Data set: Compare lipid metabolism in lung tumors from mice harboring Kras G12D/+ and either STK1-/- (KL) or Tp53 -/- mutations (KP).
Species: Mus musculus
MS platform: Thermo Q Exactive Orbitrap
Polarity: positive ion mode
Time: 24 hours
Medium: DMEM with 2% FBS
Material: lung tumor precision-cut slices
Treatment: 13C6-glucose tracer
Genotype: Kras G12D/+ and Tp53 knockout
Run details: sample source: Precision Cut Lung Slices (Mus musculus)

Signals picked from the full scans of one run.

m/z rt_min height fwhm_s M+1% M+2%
799.812 16.46 7.9e5 15 - -
892.784 16.47 8.8e5 26 - -
776.673 16.47 7.1e5 15 - -
1471.039 16.48 3.6e6 12 73 -
770.714 16.48 2.5e6 12 - -
787.771 16.48 1.7e6 12 - -
881.761 16.48 1.3e6 10 76 -
1781.546 16.48 8.4e5 10 - -
1779.540 16.48 8.2e5 13 - -
954.839 16.49 6.3e6 57 - -
919.715 16.49 5.2e6 24 - -
777.738 16.49 3.4e6 11 73 -
775.731 16.49 3.3e6 10 - -
783.758 16.49 2.7e6 10 - -
863.747 16.49 2.5e6 30 - -
780.748 16.49 2.2e6 12 - -
789.778 16.49 1.7e6 9 - -
793.791 16.49 1.4e6 10 - -
564.543 16.49 9.7e5 47 - -
913.825 16.49 8.1e5 24 - -
861.801 16.50 6.0e6 23 49 -
537.524 16.50 3.3e6 30 - -
913.761 16.50 2.5e6 30 67 -
940.808 16.50 2.3e6 21 - -
926.758 16.50 1.1e6 27 - -
795.798 16.50 1.0e6 13 62 -
518.369 16.50 8.9e5 46 - -
925.779 16.50 6.5e5 9 - -
801.818 16.50 6.5e5 12 - -
1133.314 16.51 6.8e5 8 - -
1129.317 16.53 3.6e6 7 83 58
921.721 16.53 1.3e6 18 - -
975.814 16.54 5.1e6 20 - -
1128.316 16.54 3.1e6 7 - -
1785.576 16.54 6.4e5 15 - -
1780.542 16.55 1.3e6 7 - -
994.735 16.55 9.0e5 13 - -
863.808 16.55 7.9e5 19 - -
1787.586 16.55 7.9e5 6 82 -
1002.813 16.55 6.4e5 12 - -
